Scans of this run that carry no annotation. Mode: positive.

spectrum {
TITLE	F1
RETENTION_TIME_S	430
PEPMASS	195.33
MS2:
(55.07,7%)
(71.12,40%)
(73.01,17%)
(79.13,39%)
(89.15,35%)
(91.14,36%)
(93.16,49%)
(95.14,75%)
(95.18,53%)
(99.14,36%)
(107.19,36%)
(110.07,12%)
(114.08,31%)
(119.20,35%)
(121.18,46%)
(132.11,9%)
(135.18,15%)
(135.21,41%)
(135.25,100%)
(146.84,7%)
(146.85,6%)
(163.20,13%)
(177.30,29%)
(195.28,30%)
(195.29,39%)
}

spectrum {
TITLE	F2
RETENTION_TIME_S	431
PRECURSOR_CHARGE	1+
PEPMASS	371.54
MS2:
(217.30,31%)
(231.33,34%)
(249.36,32%)
(254.46,33%)
(259.35,34%)
(277.38,62%)
(295.41,35%)
(305.40,44%)
(309.44,50%)
(319.43,28%)
(323.43,55%)
(337.46,100%)
(337.50,34%)
(355.49,66%)
(355.53,28%)
(371.56,38%)
}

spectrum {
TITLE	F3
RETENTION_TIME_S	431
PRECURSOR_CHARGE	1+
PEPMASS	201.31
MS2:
(67.12,4%)
(79.13,10%)
(81.15,15%)
(95.18,34%)
(105.17,24%)
(123.20,100%)
(133.20,6%)
(141.23,4%)
(151.23,79%)
(169.25,3%)
(183.28,6%)
(187.28,2%)
}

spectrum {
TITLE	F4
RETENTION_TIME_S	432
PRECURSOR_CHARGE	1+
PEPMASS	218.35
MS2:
(79.13,6%)
(81.15,8%)
(95.18,18%)
(105.17,15%)
(123.20,71%)
(133.20,5%)
(141.23,5%)
(151.23,100%)
(169.25,6%)
(183.28,29%)
(187.28,7%)
(201.31,13%)
}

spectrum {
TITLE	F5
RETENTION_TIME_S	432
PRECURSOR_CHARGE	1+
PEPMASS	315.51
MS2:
(61.07,5%)
(69.14,8%)
(75.10,2%)
(81.15,10%)
(83.17,5%)
(87.11,4%)
(93.16,5%)
(95.18,13%)
(97.20,7%)
(105.17,7%)
(107.19,5%)
(109.21,12%)
(115.14,2%)
(119.13,7%)
(119.20,11%)
(123.24,5%)
(131.15,5%)
(133.23,5%)
(143.16,14%)
(149.21,5%)
(161.19,2%)
(165.25,5%)
(189.35,11%)
(315.51,100%)
}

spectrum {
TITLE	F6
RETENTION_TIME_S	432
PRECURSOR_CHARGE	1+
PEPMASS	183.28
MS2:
(67.12,7%)
(79.13,10%)
(81.15,5%)
(93.16,3%)
(95.14,3%)
(95.18,29%)
(105.17,24%)
(109.17,3%)
(114.08,2%)
(123.20,100%)
(133.20,5%)
(151.23,44%)
(183.28,3%)
}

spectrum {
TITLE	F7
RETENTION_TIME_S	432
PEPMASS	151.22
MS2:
(55.11,3%)
(67.12,17%)
(79.13,11%)
(81.15,9%)
(91.14,4%)
(93.16,5%)
(95.14,4%)
(95.18,24%)
(105.17,30%)
(123.20,100%)
(133.20,4%)
(151.23,14%)
}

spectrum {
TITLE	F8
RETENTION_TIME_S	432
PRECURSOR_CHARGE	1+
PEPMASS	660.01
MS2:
(81.11,1%)
(121.94,1%)
(125.18,1%)
(146.84,1%)
(146.85,1%)
(146.86,1%)
(146.87,1%)
(167.24,1%)
(173.54,1%)
(176.28,13%)
(177.29,2%)
(206.32,3%)
(234.34,1%)
(357.02,1%)
(477.66,1%)
(515.67,1%)
(565.75,1%)
(585.93,23%)
(586.94,7%)
(607.84,1%)
(625.84,1%)
(660.01,100%)
(660.08,2%)
}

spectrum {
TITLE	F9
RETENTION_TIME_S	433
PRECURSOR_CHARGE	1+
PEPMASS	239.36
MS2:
(81.11,6%)
(85.11,7%)
(105.17,8%)
(107.16,100%)
(107.19,7%)
(109.17,45%)
(123.17,3%)
(123.20,7%)
(133.23,8%)
(161.26,12%)
(165.25,60%)
(167.24,58%)
(179.25,7%)
(179.28,24%)
(193.31,13%)
(207.31,11%)
(221.34,9%)
(239.32,25%)
(239.37,10%)
}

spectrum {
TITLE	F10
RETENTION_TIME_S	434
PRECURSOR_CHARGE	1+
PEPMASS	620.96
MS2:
(80.93,4%)
(89.15,16%)
(95.14,8%)
(117.17,100%)
(118.17,6%)
(133.22,17%)
(146.84,6%)
(146.84,4%)
(146.85,5%)
(153.21,5%)
(155.22,6%)
(161.24,12%)
(161.26,7%)
(173.54,7%)
(177.27,5%)
(207.31,5%)
(231.33,5%)
(232.33,5%)
(253.36,5%)
(262.17,4%)
(274.75,5%)
(279.89,4%)
(301.44,6%)
(536.70,4%)
(585.82,6%)
(603.81,7%)
(620.89,9%)
(620.96,39%)
}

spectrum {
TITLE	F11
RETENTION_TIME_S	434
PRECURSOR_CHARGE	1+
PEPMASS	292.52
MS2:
(58.12,14%)
(91.14,51%)
(139.18,2%)
(145.25,2%)
(173.27,4%)
(173.55,3%)
(187.30,3%)
(200.36,28%)
(215.32,3%)
(233.31,2%)
(233.35,5%)
(247.38,3%)
(275.40,4%)
(292.41,3%)
(292.44,3%)
(292.48,2%)
(292.52,100%)
}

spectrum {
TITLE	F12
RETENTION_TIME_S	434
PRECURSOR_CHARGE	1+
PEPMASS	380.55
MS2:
(215.32,36%)
(243.34,36%)
(285.39,45%)
(292.43,41%)
(303.42,65%)
(317.45,56%)
(321.45,36%)
(331.45,50%)
(345.48,57%)
(345.51,63%)
(363.50,100%)
(363.54,61%)
(380.53,68%)
(380.55,47%)
(380.58,46%)
(380.63,49%)
(380.66,19%)
}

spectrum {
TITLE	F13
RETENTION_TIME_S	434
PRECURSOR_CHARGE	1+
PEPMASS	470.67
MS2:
(343.46,20%)
(357.49,30%)
(361.49,23%)
(375.52,43%)
(385.51,21%)
(389.55,30%)
(393.54,26%)
(403.54,43%)
(407.57,29%)
(417.57,40%)
(417.60,29%)
(421.57,46%)
(435.60,100%)
(435.63,44%)
(436.60,22%)
(453.63,58%)
(453.66,27%)
(470.67,29%)
(470.70,14%)
}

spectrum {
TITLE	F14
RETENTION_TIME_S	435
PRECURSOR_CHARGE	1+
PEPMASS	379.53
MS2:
(173.54,7%)
(232.31,10%)
(241.34,7%)
(250.33,10%)
(259.36,13%)
(273.39,11%)
(291.42,43%)
(301.42,7%)
(319.45,9%)
(345.48,7%)
(351.50,20%)
(362.52,9%)
(363.50,14%)
(379.53,100%)
(379.55,9%)
(379.64,7%)
}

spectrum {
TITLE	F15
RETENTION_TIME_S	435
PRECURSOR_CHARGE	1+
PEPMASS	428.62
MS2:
(289.39,35%)
(317.45,46%)
(335.44,61%)
(335.48,40%)
(345.48,34%)
(349.47,38%)
(353.47,44%)
(363.47,58%)
(363.50,50%)
(367.50,48%)
(377.53,49%)
(381.50,73%)
(395.53,100%)
(395.56,85%)
(413.55,51%)
(413.59,35%)
}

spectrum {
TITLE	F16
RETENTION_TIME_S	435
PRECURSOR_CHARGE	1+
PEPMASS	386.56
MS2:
(231.33,32%)
(245.36,33%)
(263.39,23%)
(273.38,43%)
(277.38,25%)
(291.41,56%)
(305.44,38%)
(309.44,42%)
(319.43,43%)
(323.47,49%)
(333.46,43%)
(337.46,66%)
(351.49,100%)
(352.50,24%)
(369.52,64%)
(386.62,56%)
(386.65,34%)
}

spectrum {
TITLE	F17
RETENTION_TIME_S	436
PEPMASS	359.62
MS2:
(177.27,8%)
(205.29,9%)
(210.37,14%)
(233.31,8%)
(265.37,16%)
(283.40,11%)
(293.39,13%)
(297.43,9%)
(311.42,14%)
(325.45,20%)
(325.49,8%)
(341.59,8%)
(343.48,15%)
(359.51,8%)
(359.55,44%)
(359.62,100%)
}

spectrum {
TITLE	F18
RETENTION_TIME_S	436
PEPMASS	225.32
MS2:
(55.07,6%)
(69.10,3%)
(93.16,9%)
(95.14,10%)
(109.17,8%)
(114.08,2%)
(118.10,3%)
(119.20,15%)
(123.17,3%)
(123.20,9%)
(137.23,11%)
(147.23,27%)
(161.26,18%)
(165.25,67%)
(179.28,17%)
(189.28,17%)
(193.28,12%)
(207.31,30%)
(225.33,100%)
(225.34,20%)
(225.37,8%)
}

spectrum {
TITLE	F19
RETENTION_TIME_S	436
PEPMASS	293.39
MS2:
(159.24,35%)
(173.27,54%)
(187.30,49%)
(201.29,43%)
(205.29,33%)
(212.32,41%)
(215.32,47%)
(233.31,35%)
(233.35,49%)
(247.38,44%)
(257.38,80%)
(261.37,42%)
(275.40,46%)
(293.39,76%)
(293.43,100%)
(293.52,78%)
}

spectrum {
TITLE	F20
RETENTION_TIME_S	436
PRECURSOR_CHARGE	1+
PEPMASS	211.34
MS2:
(55.07,28%)
(57.09,38%)
(67.12,22%)
(69.10,5%)
(81.11,3%)
(81.15,33%)
(83.13,22%)
(91.14,23%)
(93.16,32%)
(95.14,23%)
(95.18,26%)
(101.12,4%)
(105.17,32%)
(107.19,38%)
(111.19,32%)
(147.26,48%)
(151.26,32%)
(165.29,55%)
(183.32,88%)
(211.34,100%)
}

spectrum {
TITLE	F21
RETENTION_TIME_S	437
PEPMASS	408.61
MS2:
(299.42,6%)
(313.45,7%)
(327.48,6%)
(345.49,10%)
(345.51,6%)
(348.49,6%)
(359.47,7%)
(373.50,9%)
(373.53,13%)
(376.51,6%)
(377.54,7%)
(391.53,15%)
(391.56,17%)
(408.57,20%)
(408.61,12%)
(408.64,100%)
(408.68,6%)
}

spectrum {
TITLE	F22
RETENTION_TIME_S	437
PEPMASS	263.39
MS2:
(101.12,5%)
(105.12,6%)
(115.15,6%)
(119.15,5%)
(129.15,13%)
(133.18,22%)
(139.14,5%)
(143.18,25%)
(143.23,6%)
(149.21,8%)
(157.21,100%)
(161.26,7%)
(165.25,10%)
(175.25,8%)
(175.29,6%)
(189.28,7%)
(203.27,11%)
(203.31,16%)
(217.34,10%)
(222.37,7%)
(231.29,4%)
(245.36,9%)
(263.37,21%)
(263.39,16%)
(263.43,6%)
}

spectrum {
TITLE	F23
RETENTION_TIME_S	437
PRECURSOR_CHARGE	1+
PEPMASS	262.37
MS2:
(101.12,8%)
(105.12,6%)
(119.15,5%)
(129.15,12%)
(133.18,30%)
(139.14,6%)
(143.18,27%)
(143.23,10%)
(147.23,9%)
(149.21,11%)
(157.21,100%)
(159.24,10%)
(161.26,9%)
(165.25,12%)
(175.25,10%)
(175.29,14%)
(185.28,12%)
(189.24,5%)
(189.28,11%)
(203.27,15%)
(203.31,29%)
(217.34,15%)
(222.37,11%)
(231.29,8%)
(245.36,12%)
}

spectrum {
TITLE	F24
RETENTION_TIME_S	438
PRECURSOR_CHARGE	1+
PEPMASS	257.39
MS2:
(55.11,14%)
(63.09,22%)
(67.12,28%)
(79.13,14%)
(81.15,81%)
(91.14,21%)
(93.16,22%)
(95.18,22%)
(105.17,31%)
(107.19,21%)
(119.20,31%)
(121.22,27%)
(123.24,22%)
(147.26,100%)
(165.29,53%)
(177.30,17%)
(183.28,21%)
}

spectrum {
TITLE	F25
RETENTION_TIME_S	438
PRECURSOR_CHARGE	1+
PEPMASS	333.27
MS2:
(107.19,5%)
(173.55,4%)
(213.30,4%)
(221.20,17%)
(223.20,15%)
(227.33,6%)
(245.36,4%)
(259.39,4%)
(273.38,6%)
(273.42,5%)
(287.41,4%)
(287.45,5%)
(290.19,4%)
(302.20,100%)
(303.20,9%)
(315.44,4%)
(315.47,6%)
(333.27,9%)
(333.46,11%)
(333.48,4%)
(333.50,7%)
(333.54,22%)
}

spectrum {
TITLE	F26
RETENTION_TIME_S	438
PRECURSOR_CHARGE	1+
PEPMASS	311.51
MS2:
(67.12,6%)
(81.15,8%)
(87.11,5%)
(93.16,6%)
(95.18,8%)
(107.19,7%)
(109.21,14%)
(121.22,5%)
(127.15,3%)
(135.18,4%)
(161.26,5%)
(173.27,6%)
(177.27,5%)
(219.32,6%)
(233.35,7%)
(237.40,10%)
(293.43,6%)
(311.46,6%)
(311.51,100%)
}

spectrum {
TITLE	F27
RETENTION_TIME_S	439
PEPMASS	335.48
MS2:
(173.27,27%)
(201.29,21%)
(215.32,34%)
(223.20,45%)
(229.35,36%)
(257.37,25%)
(271.40,22%)
(275.40,30%)
(276.40,23%)
(289.43,32%)
(303.42,20%)
(304.20,100%)
(304.42,22%)
(305.20,21%)
(317.45,37%)
(317.49,23%)
(335.44,23%)
(335.48,41%)
(335.50,24%)
}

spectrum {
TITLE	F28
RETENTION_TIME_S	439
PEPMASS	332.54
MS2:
(83.17,9%)
(107.19,14%)
(111.15,13%)
(125.22,14%)
(127.20,10%)
(135.21,9%)
(149.21,12%)
(153.24,9%)
(173.55,12%)
(191.30,9%)
(221.20,15%)
(223.20,14%)
(251.41,9%)
(269.44,13%)
(297.43,12%)
(302.20,100%)
(315.49,13%)
(332.55,40%)
(332.58,25%)
}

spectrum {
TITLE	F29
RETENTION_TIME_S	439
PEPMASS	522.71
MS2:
(153.21,25%)
(173.54,42%)
(173.55,23%)
(409.57,28%)
(423.60,24%)
(427.60,36%)
(441.59,25%)
(441.63,48%)
(445.59,29%)
(455.62,32%)
(459.66,33%)
(469.65,36%)
(473.62,34%)
(473.65,38%)
(487.64,55%)
(487.68,100%)
(487.72,23%)
(488.68,36%)
(504.69,23%)
(505.67,57%)
(505.71,78%)
(505.75,29%)
(506.67,25%)
(506.71,38%)
(522.72,47%)
(522.75,45%)
(522.79,67%)
(522.83,43%)
}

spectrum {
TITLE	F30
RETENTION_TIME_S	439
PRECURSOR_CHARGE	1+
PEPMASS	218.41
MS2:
(103.16,32%)
(104.15,4%)
(115.09,2%)
(123.20,9%)
(130.19,9%)
(146.84,1%)
(146.85,1%)
(151.23,14%)
(158.23,40%)
(175.31,5%)
(177.15,3%)
(177.27,2%)
(183.28,5%)
(186.24,1%)
(187.22,7%)
(189.34,2%)
(201.31,4%)
(204.28,24%)
(218.31,29%)
(218.33,2%)
(218.41,100%)
(218.43,3%)
}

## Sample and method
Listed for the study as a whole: Synechococcus, environmental samples
MS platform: Orbitrap ID-X
Preparation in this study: Solid-phase extraction (PPL) of marine DOM and algal extracts; LC-MS/MS on Orbitrap ID-X, positive mode, data-dependent MS2.
This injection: extract: PPL solid-phase extraction; method: Orbitrap ID-X, positive mode, MS2
Title: DOM Interlab-LCMS 2021 - lab13
